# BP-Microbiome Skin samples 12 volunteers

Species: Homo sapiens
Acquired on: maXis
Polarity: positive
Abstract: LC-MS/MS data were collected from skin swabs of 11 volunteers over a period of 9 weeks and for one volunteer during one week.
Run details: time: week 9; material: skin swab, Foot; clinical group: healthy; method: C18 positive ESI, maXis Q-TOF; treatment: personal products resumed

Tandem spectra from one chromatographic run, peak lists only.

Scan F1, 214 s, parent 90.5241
ms2 <- data.frame(moz = c(79.0165, 84.4653, 88.0209),
  rel_int = c(637, 514, 999))

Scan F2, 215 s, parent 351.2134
ms2 <- data.frame(moz = c(127.0714, 143.0780, 157.0850, 233.0836, 241.1186, 244.0755, 294.0766, 295.1787, 314.1673, 349.2191),
  rel_int = c(999, 820, 946, 714, 981, 785, 678, 749, 999, 749))

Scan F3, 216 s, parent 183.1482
ms2 <- data.frame(moz = c(113.9634, 131.0073, 141.9636, 143.9949, 147.0669, 151.0594, 156.1376, 159.9691, 165.0901, 183.1445),
  rel_int = c(349, 478, 430, 333, 306, 311, 999, 687, 322, 671))

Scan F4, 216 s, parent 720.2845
ms2 <- data.frame(moz = c(181.0477, 182.0485, 295.1376, 299.0094, 331.1550, 334.1290, 343.1049, 403.0814, 460.1475, 711.2665),
  rel_int = c(999, 229, 168, 181, 281, 179, 252, 202, 171, 187))

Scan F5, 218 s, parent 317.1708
ms2 <- data.frame(moz = c(107.0476, 133.0701, 149.0565, 157.0899, 193.1226, 205.1284, 223.0687, 227.1309, 283.1520, 299.1764),
  rel_int = c(999, 390, 370, 486, 356, 356, 554, 876, 657, 356))

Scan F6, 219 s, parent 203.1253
ms2 <- data.frame(moz = c(83.0498, 131.0847, 132.9646, 139.1058, 169.1169, 179.0116, 184.0900, 187.1331, 195.0343, 203.1265),
  rel_int = c(297, 260, 265, 302, 250, 265, 276, 801, 297, 999))

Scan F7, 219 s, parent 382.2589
ms2 <- data.frame(moz = c(102.0500, 123.0388, 155.1004, 199.1451, 245.1605, 262.2182, 264.1274, 290.2098, 335.1363, 347.1682),
  rel_int = c(552, 491, 675, 570, 508, 578, 517, 999, 544, 675))

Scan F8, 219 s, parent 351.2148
ms2 <- data.frame(moz = c(98.0573, 103.0708, 185.0920, 234.1804, 261.0638, 274.9427, 291.6915, 307.1037, 313.1989, 315.1981),
  rel_int = c(999, 746, 746, 733, 693, 706, 773, 986, 799, 799))

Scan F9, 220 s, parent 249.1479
ms2 <- data.frame(moz = c(101.0564, 117.0688, 133.0975, 149.0552, 168.9824, 189.1383, 219.0960, 224.1417, 231.1269, 249.1459),
  rel_int = c(297, 446, 495, 545, 512, 264, 537, 248, 281, 999))

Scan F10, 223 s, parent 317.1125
ms2 <- data.frame(moz = c(107.0480, 111.0901, 123.0741, 183.1122, 246.1519, 287.0822, 298.2124, 299.0437, 299.1365, 317.1166),
  rel_int = c(539, 477, 486, 530, 504, 566, 486, 530, 699, 999))

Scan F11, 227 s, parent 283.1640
ms2 <- data.frame(moz = c(99.0441, 107.0500, 151.1059, 159.1121, 188.0382, 189.1001, 212.0736, 221.1223, 248.1328, 267.1374),
  rel_int = c(479, 999, 487, 406, 463, 406, 382, 422, 479, 430))

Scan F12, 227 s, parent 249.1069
ms2 <- data.frame(moz = c(95.0821, 99.0480, 101.0584, 126.9996, 137.0622, 174.1195, 195.0647, 231.1178, 249.1088),
  rel_int = c(113, 158, 180, 189, 121, 118, 144, 155, 999))

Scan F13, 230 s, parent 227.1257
ms2 <- data.frame(moz = c(109.0586, 121.0599, 125.0935, 127.1071, 139.0733, 145.0941, 169.1167, 191.1420, 217.0966, 227.1241),
  rel_int = c(377, 352, 434, 314, 364, 289, 283, 440, 402, 999))

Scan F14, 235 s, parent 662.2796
ms2 <- data.frame(moz = c(167.0859, 177.0514, 181.0486, 207.0697, 209.0773, 226.0925, 303.0483, 316.1100, 329.0972, 357.1398),
  rel_int = c(842, 634, 739, 625, 999, 660, 565, 608, 599, 599))

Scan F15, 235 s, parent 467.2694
ms2 <- data.frame(moz = c(138.0298, 139.0529, 256.1058, 271.1030, 407.1226, 415.2208, 429.2272, 449.2572, 465.2517, 467.2689),
  rel_int = c(247, 198, 198, 244, 216, 205, 198, 230, 571, 999))

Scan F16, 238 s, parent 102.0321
ms2 <- data.frame(moz = c(79.9328, 88.0256, 89.1716, 90.5227, 99.5295),
  rel_int = c(559, 999, 152, 643, 550))

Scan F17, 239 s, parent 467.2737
ms2 <- data.frame(moz = c(123.0345, 139.0521, 157.1124, 159.1097, 167.1477, 233.1171, 313.1218, 351.2587, 449.2684, 467.2782),
  rel_int = c(293, 353, 328, 293, 293, 298, 343, 282, 282, 999))

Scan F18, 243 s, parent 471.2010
ms2 <- data.frame(moz = c(132.0538, 154.0969, 194.0693, 249.1277, 267.0885, 309.1416, 310.1473, 421.1640, 425.0978, 469.3200),
  rel_int = c(352, 323, 323, 323, 328, 999, 347, 314, 352, 342))

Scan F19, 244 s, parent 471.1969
ms2 <- data.frame(moz = c(123.0827, 179.1150, 183.0762, 207.1018, 283.0841, 309.1440, 338.9532, 355.2107, 418.2190, 452.1942),
  rel_int = c(292, 239, 239, 213, 273, 999, 239, 239, 235, 216))

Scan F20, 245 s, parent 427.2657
ms2 <- data.frame(moz = c(107.0808, 146.0462, 227.1275, 253.1458, 264.1399, 266.1501, 301.1198, 325.1523, 413.2442, 427.2657),
  rel_int = c(355, 445, 439, 367, 367, 367, 488, 349, 367, 999))

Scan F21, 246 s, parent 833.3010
ms2 <- data.frame(moz = c(195.0589, 207.0630, 223.0921, 223.1217, 243.0636, 302.1210, 384.0106, 484.2492, 523.0422, 831.2777),
  rel_int = c(463, 442, 449, 442, 528, 485, 492, 434, 420, 999))

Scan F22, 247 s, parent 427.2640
ms2 <- data.frame(moz = c(145.0992, 156.1024, 170.0490, 209.1397, 217.0500, 271.1947, 367.1306, 393.2298, 409.2072, 427.2687),
  rel_int = c(294, 294, 306, 348, 298, 281, 298, 428, 336, 999))

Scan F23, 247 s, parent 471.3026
ms2 <- data.frame(moz = c(135.0219, 161.0615, 172.0848, 189.0974, 393.2601, 413.0486, 421.2909, 453.4898, 458.9417, 471.3065),
  rel_int = c(488, 480, 631, 503, 519, 503, 512, 559, 559, 999))

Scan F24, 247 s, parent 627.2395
ms2 <- data.frame(moz = c(140.0599, 149.0602, 181.0805, 209.0798, 229.1308, 296.0845, 341.1425, 385.1264, 567.2067, 625.2942),
  rel_int = c(599, 488, 471, 999, 519, 543, 536, 527, 567, 576))

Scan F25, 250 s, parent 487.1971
ms2 <- data.frame(moz = c(145.0514, 150.1009, 155.1254, 170.0750, 192.0780, 225.0746, 227.1192, 229.1159, 261.1092, 325.1443),
  rel_int = c(433, 470, 419, 617, 514, 441, 500, 426, 999, 999))

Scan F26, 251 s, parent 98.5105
ms2 <- data.frame(moz = c(97.0326, 98.5105, 99.0087),
  rel_int = c(624, 999, 357))

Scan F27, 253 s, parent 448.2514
ms2 <- data.frame(moz = c(97.0677, 123.0797, 125.0965, 155.0658, 171.1034, 180.0957, 227.1266, 228.1259, 243.1189, 413.2214),
  rel_int = c(751, 999, 751, 591, 695, 591, 967, 719, 623, 791))

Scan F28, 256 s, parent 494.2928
ms2 <- data.frame(moz = c(109.0962, 117.0905, 163.0752, 167.1040, 230.1189, 244.0570, 459.2843, 471.1638, 475.3111, 491.2928),
  rel_int = c(554, 618, 999, 509, 500, 636, 527, 618, 636, 708))

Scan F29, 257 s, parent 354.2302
ms2 <- data.frame(moz = c(121.1060, 167.1142, 196.0574, 218.0617, 221.1519, 249.1516, 273.1823, 301.1645, 321.2148, 352.2429),
  rel_int = c(740, 493, 999, 611, 705, 576, 705, 529, 717, 587))

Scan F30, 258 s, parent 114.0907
ms2 <- data.frame(moz = c(80.0359, 82.5325, 102.5024, 114.0885),
  rel_int = c(414, 375, 301, 999))

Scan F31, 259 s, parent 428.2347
ms2 <- data.frame(moz = c(99.0797, 123.0785, 138.0882, 151.0692, 167.0756, 211.1279, 241.1925, 297.7628, 375.1035, 428.2336),
  rel_int = c(568, 568, 550, 715, 541, 632, 531, 559, 559, 999))

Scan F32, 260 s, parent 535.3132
ms2 <- data.frame(moz = c(161.0638, 163.0752, 173.0954, 313.2059, 408.8812, 479.3279, 483.2686, 520.3096, 533.2676, 535.3169),
  rel_int = c(565, 590, 508, 500, 573, 532, 491, 491, 581, 999))

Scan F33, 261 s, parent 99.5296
ms2 <- data.frame(moz = c(79.4554, 79.5192, 79.7658, 88.1888, 99.5295),
  rel_int = c(394, 999, 484, 848, 666))

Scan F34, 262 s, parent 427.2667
ms2 <- data.frame(moz = c(125.1005, 153.0919, 179.1076, 202.1076, 223.0957, 269.2506, 291.2067, 293.1901, 299.0855, 425.2477),
  rel_int = c(543, 543, 587, 561, 508, 631, 885, 596, 517, 999))

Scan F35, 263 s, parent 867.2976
ms2 <- data.frame(moz = c(207.0608, 233.0869, 253.1529, 345.1436, 351.9411, 407.1994, 417.1437, 469.5258, 495.1296, 623.5413),
  rel_int = c(693, 622, 714, 704, 591, 652, 999, 632, 663, 724))

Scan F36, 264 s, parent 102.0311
ms2 <- data.frame(moz = c(79.0156, 80.0146, 88.0199, 99.9663),
  rel_int = c(579, 143, 999, 118))

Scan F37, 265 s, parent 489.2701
ms2 <- data.frame(moz = c(147.9312, 181.1163, 227.1294, 265.1428, 273.1361, 326.1537, 328.1422, 436.2821, 472.2869, 487.1898),
  rel_int = c(521, 999, 521, 538, 675, 563, 529, 606, 538, 504))

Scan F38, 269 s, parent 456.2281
ms2 <- data.frame(moz = c(159.0945, 183.1149, 191.1064, 267.1113, 281.1813, 323.1521, 324.1320, 412.2325, 454.1288, 456.2306),
  rel_int = c(337, 314, 320, 297, 462, 291, 337, 360, 303, 999))

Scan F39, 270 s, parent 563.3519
ms2 <- data.frame(moz = c(151.0740, 161.0941, 200.1057, 200.1366, 249.1483, 339.1807, 427.2771, 466.2913, 561.3281, 563.3571),
  rel_int = c(631, 757, 641, 610, 599, 610, 673, 768, 799, 999))

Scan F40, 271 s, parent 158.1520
ms2 <- data.frame(moz = c(101.9677, 102.0870, 123.8737, 141.9554, 146.0801, 158.1504),
  rel_int = c(406, 267, 25, 195, 288, 999))

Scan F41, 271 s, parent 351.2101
ms2 <- data.frame(moz = c(131.0983, 138.0952, 161.0891, 173.0902, 183.0853, 203.1458, 225.1131, 258.8906, 349.2122, 351.2135),
  rel_int = c(744, 710, 588, 877, 599, 599, 555, 699, 588, 999))

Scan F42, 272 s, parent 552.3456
ms2 <- data.frame(moz = c(95.0454, 193.1595, 217.8945, 308.2339, 345.1640, 463.2919, 471.9971, 483.1007, 550.3076, 550.3757),
  rel_int = c(767, 818, 615, 666, 656, 646, 686, 626, 757, 999))

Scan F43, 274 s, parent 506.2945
ms2 <- data.frame(moz = c(121.1017, 181.1200, 227.1253, 245.1340, 277.2255, 294.2165, 301.1649, 451.2280, 454.2365, 471.2610),
  rel_int = c(758, 793, 907, 999, 838, 758, 724, 758, 769, 976))

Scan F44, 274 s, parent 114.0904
ms2 <- data.frame(moz = c(82.5344, 91.5394, 97.0659, 101.5227, 114.0891),
  rel_int = c(203, 183, 270, 193, 999))

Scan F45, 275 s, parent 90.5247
ms2 <- data.frame(moz = c(79.0201, 81.0153, 88.0216, 88.0377),
  rel_int = c(719, 643, 999, 229))

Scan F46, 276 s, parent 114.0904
ms2 <- data.frame(moz = c(92.5234, 114.0909),
  rel_int = c(195, 999))

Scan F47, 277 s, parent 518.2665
ms2 <- data.frame(moz = c(99.0423, 120.9858, 172.1214, 201.0943, 229.1249, 291.1828, 417.1558, 453.1896, 498.4861, 507.4896),
  rel_int = c(601, 592, 592, 555, 527, 574, 527, 527, 999, 749))

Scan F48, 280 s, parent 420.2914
ms2 <- data.frame(moz = c(75.9924, 219.8235, 223.0746, 243.1415, 292.1025, 316.1081, 319.1799, 327.2497, 358.2413, 369.2665),
  rel_int = c(755, 877, 999, 731, 731, 779, 779, 743, 841, 841))

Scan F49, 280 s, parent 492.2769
ms2 <- data.frame(moz = c(125.0603, 165.0875, 176.0820, 245.0641, 326.0174, 339.1552, 384.7089, 449.0217, 449.2744, 456.2369),
  rel_int = c(999, 513, 468, 486, 549, 576, 486, 522, 441, 567))

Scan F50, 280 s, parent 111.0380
ms2 <- data.frame(moz = c(79.0147, 87.0017, 88.0236, 96.0070, 97.0242, 99.0104, 111.0356),
  rel_int = c(122, 788, 733, 999, 755, 699, 910))

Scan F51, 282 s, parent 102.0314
ms2 <- data.frame(moz = c(88.0213, 90.5222, 96.1552, 97.0227, 99.5287),
  rel_int = c(412, 968, 206, 274, 999))

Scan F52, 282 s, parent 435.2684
ms2 <- data.frame(moz = c(140.0833, 183.0934, 229.1326, 264.0854, 280.1656, 319.1870, 327.1778, 349.1454, 399.2403, 435.2721),
  rel_int = c(307, 312, 312, 324, 340, 553, 324, 363, 352, 999))

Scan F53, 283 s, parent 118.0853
ms2 <- data.frame(moz = c(82.0132, 118.0861),
  rel_int = c(134, 999))

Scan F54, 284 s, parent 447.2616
ms2 <- data.frame(moz = c(93.0730, 133.0678, 139.1078, 222.1285, 227.1263, 241.1399, 259.1530, 395.3047, 418.7362, 429.2442),
  rel_int = c(525, 534, 525, 594, 663, 508, 646, 723, 663, 999))

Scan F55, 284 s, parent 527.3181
ms2 <- data.frame(moz = c(120.0843, 123.0476, 123.0829, 142.0952, 193.0820, 193.1455, 194.0721, 307.2537, 331.0656, 524.3580),
  rel_int = c(524, 500, 639, 614, 999, 540, 573, 483, 549, 500))

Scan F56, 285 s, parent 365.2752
ms2 <- data.frame(moz = c(85.0584, 126.0516, 179.0995, 187.1126, 191.1753, 225.1401, 244.1160, 275.1968, 332.2134, 349.2199),
  rel_int = c(646, 999, 670, 705, 694, 588, 776, 611, 729, 717))

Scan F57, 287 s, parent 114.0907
ms2 <- data.frame(moz = c(96.0889, 102.5064, 106.2740, 108.7599, 114.0888),
  rel_int = c(204, 176, 136, 182, 999))

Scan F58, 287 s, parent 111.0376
ms2 <- data.frame(moz = c(79.0200, 88.0211, 97.0266, 99.0092, 100.0298, 100.0437, 100.0576, 106.0303),
  rel_int = c(609, 647, 446, 999, 754, 170, 132, 402))

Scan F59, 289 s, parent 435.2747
ms2 <- data.frame(moz = c(107.0810, 155.1055, 226.0806, 227.1270, 245.1389, 291.1521, 370.1115, 389.1591, 399.2333, 435.2732),
  rel_int = c(496, 462, 428, 428, 455, 442, 449, 428, 754, 999))

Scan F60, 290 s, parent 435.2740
ms2 <- data.frame(moz = c(97.0639, 99.0403, 109.1012, 131.0507, 139.0525, 177.1151, 246.1454, 383.2329, 417.3141, 433.2640),
  rel_int = c(638, 609, 638, 685, 704, 733, 657, 704, 647, 999))

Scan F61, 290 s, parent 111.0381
ms2 <- data.frame(moz = c(88.0097, 88.0228, 99.0161, 100.0339, 101.0086, 108.0150),
  rel_int = c(693, 559, 999, 666, 879, 733))

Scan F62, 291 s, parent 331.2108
ms2 <- data.frame(moz = c(107.0831, 125.0943, 149.0574, 171.0997, 189.1092, 190.1102, 277.2131, 296.2282, 297.2727, 313.2022),
  rel_int = c(720, 904, 768, 999, 965, 775, 578, 557, 639, 666))

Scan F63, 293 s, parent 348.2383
ms2 <- data.frame(moz = c(95.0860, 119.0474, 171.1055, 175.0993, 189.1117, 211.7783, 245.0422, 295.2297, 313.1985, 328.1673),
  rel_int = c(663, 637, 603, 551, 999, 517, 508, 612, 560, 655))

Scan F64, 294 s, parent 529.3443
ms2 <- data.frame(moz = c(155.1020, 227.1338, 235.1853, 308.1043, 345.1968, 413.9092, 479.4281, 484.0443, 507.5022, 529.3445),
  rel_int = c(535, 456, 614, 456, 448, 480, 543, 590, 598, 999))

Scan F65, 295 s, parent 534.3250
ms2 <- data.frame(moz = c(136.0772, 140.0692, 184.0713, 215.1737, 229.1065, 301.0512, 353.0900, 375.1651, 474.2536, 534.3271),
  rel_int = c(412, 412, 439, 412, 371, 391, 385, 398, 412, 999))

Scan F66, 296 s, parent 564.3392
ms2 <- data.frame(moz = c(175.1074, 176.0451, 178.0979, 193.1235, 245.1327, 264.1631, 445.2723, 451.1560, 544.2681, 561.3425),
  rel_int = c(762, 881, 933, 802, 999, 841, 867, 802, 749, 894))

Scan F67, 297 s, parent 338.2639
ms2 <- data.frame(moz = c(109.0463, 139.0735, 168.8328, 222.0872, 224.0348, 235.9239, 261.0962, 303.1454, 321.2006, 338.2619),
  rel_int = c(318, 314, 255, 331, 224, 269, 260, 233, 251, 999))

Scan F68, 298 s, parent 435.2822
ms2 <- data.frame(moz = c(118.0890, 123.1183, 125.0975, 139.0481, 140.0552, 177.1302, 292.1650, 349.2423, 433.6996, 435.2837),
  rel_int = c(205, 208, 480, 523, 188, 241, 265, 211, 211, 999))

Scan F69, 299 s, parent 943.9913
ms2 <- data.frame(moz = c(219.0934, 244.1005, 316.2849, 336.1819, 417.1069, 498.9985, 519.1863, 569.2731, 844.5524, 943.9948),
  rel_int = c(474, 430, 423, 452, 496, 423, 445, 438, 430, 999))

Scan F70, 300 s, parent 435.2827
ms2 <- data.frame(moz = c(93.0654, 139.0505, 140.0506, 157.0901, 231.1394, 283.1486, 289.1781, 433.1617, 433.2297, 435.2785),
  rel_int = c(350, 327, 317, 270, 294, 279, 398, 270, 308, 999))

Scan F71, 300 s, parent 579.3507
ms2 <- data.frame(moz = c(258.1846, 267.1539, 277.0601, 317.2086, 337.1282, 384.9745, 475.7317, 511.0561, 541.2812, 577.4415),
  rel_int = c(618, 999, 595, 606, 640, 763, 685, 674, 584, 618))

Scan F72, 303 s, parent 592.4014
ms2 <- data.frame(moz = c(107.0872, 223.0865, 227.1223, 241.8321, 245.1392, 278.2324, 337.1410, 353.2284, 492.2357, 500.3090),
  rel_int = c(519, 401, 730, 440, 999, 434, 408, 434, 394, 394))

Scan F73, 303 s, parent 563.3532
ms2 <- data.frame(moz = c(201.1250, 223.0895, 225.9700, 239.1562, 307.1944, 448.1039, 511.2038, 543.3917, 561.3516, 563.3533),
  rel_int = c(488, 464, 512, 503, 480, 448, 464, 448, 999, 983))

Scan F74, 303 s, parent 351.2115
ms2 <- data.frame(moz = c(83.0825, 85.0271, 167.1476, 195.0898, 233.1017, 251.2237, 300.1690, 311.0776, 314.1848, 351.2144),
  rel_int = c(760, 641, 596, 522, 486, 504, 486, 568, 467, 999))

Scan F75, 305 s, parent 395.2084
ms2 <- data.frame(moz = c(143.1230, 157.0424, 208.9612, 255.1330, 302.1800, 351.1464, 352.3693, 355.0462, 356.6963, 379.2072),
  rel_int = c(739, 999, 794, 767, 945, 780, 794, 780, 753, 794))

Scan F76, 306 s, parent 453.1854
ms2 <- data.frame(moz = c(141.0875, 157.0974, 163.1393, 173.1320, 192.1439, 207.0662, 223.1310, 235.0604, 341.1717, 365.1998),
  rel_int = c(628, 604, 628, 604, 639, 999, 674, 732, 593, 662))

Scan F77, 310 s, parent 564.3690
ms2 <- data.frame(moz = c(145.0947, 151.1087, 167.1403, 207.1096, 227.1267, 243.1266, 339.2366, 365.1741, 387.2397, 425.2138),
  rel_int = c(598, 999, 672, 598, 728, 869, 560, 709, 878, 570))

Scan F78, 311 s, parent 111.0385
ms2 <- data.frame(moz = c(87.0019, 88.0266, 97.0263, 99.0106),
  rel_int = c(999, 955, 705, 558))

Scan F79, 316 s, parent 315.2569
ms2 <- data.frame(moz = c(117.0323, 125.0603, 149.0589, 209.1540, 246.2294, 251.1701, 259.2011, 279.2271, 283.1851, 297.2657),
  rel_int = c(441, 387, 852, 519, 410, 999, 380, 813, 550, 534))

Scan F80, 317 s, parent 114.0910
ms2 <- data.frame(moz = c(82.5325, 114.0899),
  rel_int = c(190, 999))

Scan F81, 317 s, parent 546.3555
ms2 <- data.frame(moz = c(125.0891, 224.1030, 235.1305, 245.1293, 278.1527, 305.1663, 321.1361, 465.2702, 477.3347, 543.3080),
  rel_int = c(859, 999, 844, 760, 788, 859, 971, 788, 802, 802))

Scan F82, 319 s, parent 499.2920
ms2 <- data.frame(moz = c(141.1700, 143.0992, 195.1091, 247.1377, 289.1775, 295.1947, 336.1631, 431.1647, 465.1113, 465.2613),
  rel_int = c(412, 375, 327, 466, 327, 999, 333, 351, 333, 333))

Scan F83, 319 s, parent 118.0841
ms2 <- data.frame(moz = c(75.1610, 80.2369, 118.0861),
  rel_int = c(23, 23, 999))

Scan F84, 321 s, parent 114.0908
ms2 <- data.frame(moz = c(96.1669, 114.0895),
  rel_int = c(94, 999))

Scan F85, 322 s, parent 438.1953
ms2 <- data.frame(moz = c(123.0454, 128.9495, 167.1090, 181.0976, 202.1074, 236.1743, 250.9371, 303.1141, 435.9336, 438.1943),
  rel_int = c(175, 179, 160, 175, 216, 209, 276, 160, 213, 999))

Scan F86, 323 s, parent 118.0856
ms2 <- data.frame(moz = c(105.5581, 118.0870),
  rel_int = c(210, 999))

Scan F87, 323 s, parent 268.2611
ms2 <- data.frame(moz = c(105.0726, 125.0627, 133.0955, 135.0798, 163.0584, 209.1083, 211.2178, 245.1018, 250.9563, 268.2597),
  rel_int = c(391, 319, 283, 330, 258, 273, 381, 263, 304, 999))

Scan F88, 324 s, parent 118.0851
ms2 <- data.frame(moz = c(117.9677, 118.0873, 118.1578),
  rel_int = c(220, 999, 36))

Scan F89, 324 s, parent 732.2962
ms2 <- data.frame(moz = c(121.0624, 137.0563, 161.9762, 177.0512, 189.0905, 277.1760, 293.1810, 306.9196, 327.1624, 729.5205),
  rel_int = c(221, 217, 234, 999, 253, 188, 211, 211, 399, 195))

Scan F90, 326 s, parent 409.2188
ms2 <- data.frame(moz = c(125.0916, 135.1190, 171.1292, 195.0318, 199.1118, 245.1080, 355.2905, 356.2954, 392.8505, 409.2202),
  rel_int = c(512, 462, 579, 546, 462, 596, 529, 546, 512, 999))

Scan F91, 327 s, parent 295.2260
ms2 <- data.frame(moz = c(93.0693, 123.1117, 167.1066, 187.0257, 207.0750, 241.1805, 252.9441, 258.9485, 279.9862, 284.7028),
  rel_int = c(999, 947, 947, 792, 913, 827, 792, 827, 982, 930))

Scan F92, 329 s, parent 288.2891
ms2 <- data.frame(moz = c(85.0968, 99.0402, 127.1050, 193.1953, 220.9302, 240.2673, 241.2778, 251.1449, 270.2749, 288.2932),
  rel_int = c(408, 353, 326, 401, 380, 421, 598, 367, 849, 999))

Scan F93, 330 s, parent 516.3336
ms2 <- data.frame(moz = c(95.0802, 173.1190, 211.0616, 271.0997, 293.2079, 311.2530, 313.2025, 325.2139, 334.1982, 462.3280),
  rel_int = c(872, 788, 999, 718, 900, 760, 732, 844, 929, 943))

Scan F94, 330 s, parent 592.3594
ms2 <- data.frame(moz = c(186.1321, 227.1287, 235.1032, 247.0567, 285.1656, 291.2131, 292.2011, 311.1863, 369.2159, 558.3594),
  rel_int = c(787, 999, 787, 724, 762, 824, 712, 712, 762, 762))

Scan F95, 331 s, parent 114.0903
ms2 <- data.frame(moz = c(89.8525, 114.0900),
  rel_int = c(534, 999))

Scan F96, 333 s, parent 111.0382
ms2 <- data.frame(moz = c(79.0165, 88.0208, 96.5064, 99.5265, 111.0399),
  rel_int = c(690, 999, 293, 642, 404))

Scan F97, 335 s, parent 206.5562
ms2 <- data.frame(moz = c(105.0326, 106.0305, 160.9885, 179.0019, 179.1476, 180.0454, 180.8385, 195.0501, 197.0111, 204.0576),
  rel_int = c(999, 127, 135, 144, 127, 233, 167, 311, 199, 348))

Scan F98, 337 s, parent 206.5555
ms2 <- data.frame(moz = c(102.0520, 105.0324, 159.0969, 165.9877, 178.9582, 195.0508, 197.0073, 197.1246, 204.0562, 205.0342),
  rel_int = c(408, 999, 462, 313, 374, 469, 462, 442, 380, 401))

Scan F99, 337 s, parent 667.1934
ms2 <- data.frame(moz = c(149.0527, 162.1403, 239.1344, 289.1808, 291.1890, 351.1229, 353.0768, 353.2355, 355.0834, 636.3224),
  rel_int = c(341, 402, 445, 341, 384, 353, 999, 353, 512, 396))

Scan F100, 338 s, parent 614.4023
ms2 <- data.frame(moz = c(229.1667, 245.1282, 265.2766, 282.2797, 300.2845, 301.3017, 311.1266, 343.1278, 357.2523, 612.3423),
  rel_int = c(458, 216, 261, 999, 314, 340, 254, 216, 242, 231))

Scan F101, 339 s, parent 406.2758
ms2 <- data.frame(moz = c(95.0823, 101.0226, 201.1704, 201.1901, 227.1261, 245.1391, 323.9965, 331.1962, 371.2447, 391.1187),
  rel_int = c(624, 663, 500, 720, 490, 999, 663, 480, 577, 500))

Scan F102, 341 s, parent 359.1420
ms2 <- data.frame(moz = c(125.0515, 133.0289, 163.0751, 164.0828, 211.1310, 229.1518, 274.1689, 294.2369, 323.2382, 351.2475),
  rel_int = c(333, 340, 999, 375, 423, 326, 479, 381, 389, 409))

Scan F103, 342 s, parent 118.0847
ms2 <- data.frame(moz = c(106.5406, 118.0856),
  rel_int = c(286, 999))

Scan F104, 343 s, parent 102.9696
ms2 <- data.frame(moz = c(79.0148, 88.0234, 97.0305),
  rel_int = c(590, 999, 734))

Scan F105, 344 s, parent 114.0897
ms2 <- data.frame(moz = c(113.0662, 114.0903),
  rel_int = c(141, 999))

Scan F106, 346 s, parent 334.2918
ms2 <- data.frame(moz = c(93.0691, 117.0917, 139.1155, 149.0623, 151.0984, 245.0826, 281.2471, 298.1710, 298.2534, 299.2587),
  rel_int = c(622, 856, 805, 948, 632, 632, 958, 764, 642, 999))

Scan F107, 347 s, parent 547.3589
ms2 <- data.frame(moz = c(95.0879, 135.1141, 171.1192, 325.2351, 347.2199, 430.1334, 448.2719, 520.3547, 529.3448, 547.3569),
  rel_int = c(576, 591, 512, 512, 551, 527, 519, 536, 616, 999))

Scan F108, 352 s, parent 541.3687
ms2 <- data.frame(moz = c(86.9870, 96.0443, 104.1049, 109.0984, 123.1206, 181.1220, 280.1960, 337.2657, 527.9724, 539.3553),
  rel_int = c(590, 554, 608, 999, 718, 890, 554, 572, 527, 554))

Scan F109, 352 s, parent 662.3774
ms2 <- data.frame(moz = c(153.1289, 277.2125, 320.2539, 333.2145, 352.6986, 389.2145, 451.3592, 464.7653, 526.3090, 611.4191),
  rel_int = c(488, 512, 496, 480, 448, 631, 999, 527, 471, 456))

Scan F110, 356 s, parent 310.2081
ms2 <- data.frame(moz = c(115.0835, 133.1001, 141.1254, 160.8244, 193.1227, 194.1272, 207.1350, 275.2397, 291.1944, 299.2021),
  rel_int = c(98, 83, 87, 87, 999, 92, 97, 103, 212, 86))

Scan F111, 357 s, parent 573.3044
ms2 <- data.frame(moz = c(226.1555, 227.1252, 313.2344, 313.2713, 370.2762, 383.3069, 393.2485, 401.2201, 513.7200, 571.3478),
  rel_int = c(311, 321, 311, 999, 361, 356, 346, 336, 341, 361))

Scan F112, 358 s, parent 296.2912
ms2 <- data.frame(moz = c(97.1031, 107.0729, 120.0496, 217.0326, 237.2511, 253.1085, 260.2233, 263.1529, 277.2222, 296.2942),
  rel_int = c(424, 536, 488, 376, 368, 400, 471, 496, 408, 999))

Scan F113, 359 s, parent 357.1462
ms2 <- data.frame(moz = c(124.1218, 125.1294, 161.1272, 227.1372, 229.0858, 245.2215, 263.2350, 321.2337, 355.1562, 357.1426),
  rel_int = c(339, 321, 362, 409, 356, 602, 590, 327, 310, 999))

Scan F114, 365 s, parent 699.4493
ms2 <- data.frame(moz = c(95.0474, 218.1939, 227.1342, 253.2003, 322.2170, 329.2563, 350.0007, 539.5714, 576.4150, 699.4412),
  rel_int = c(617, 445, 445, 453, 460, 492, 546, 460, 468, 999))

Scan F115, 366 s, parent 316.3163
ms2 <- data.frame(moz = c(144.0689, 149.0577, 151.0937, 219.2109, 255.2381, 268.2954, 268.9894, 280.2289, 280.2755, 300.3344),
  rel_int = c(591, 591, 802, 746, 619, 999, 619, 647, 577, 633))

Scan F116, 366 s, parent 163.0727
ms2 <- data.frame(moz = c(84.9605, 86.9665, 105.0319, 105.0684, 106.0303, 139.9822, 146.0682, 160.0564, 163.0727),
  rel_int = c(426, 364, 891, 310, 325, 178, 418, 116, 999))

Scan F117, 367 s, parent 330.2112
ms2 <- data.frame(moz = c(121.1018, 136.0705, 149.0593, 163.0914, 165.1364, 187.0883, 227.2182, 239.1289, 311.3025, 313.1817),
  rel_int = c(522, 513, 999, 458, 477, 522, 513, 495, 486, 477))

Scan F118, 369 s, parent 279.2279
ms2 <- data.frame(moz = c(93.0712, 95.0831, 97.0874, 98.9196, 99.0798, 105.0644, 123.1183, 139.0713, 151.1423, 220.0065),
  rel_int = c(733, 733, 999, 780, 890, 827, 905, 749, 718, 718))
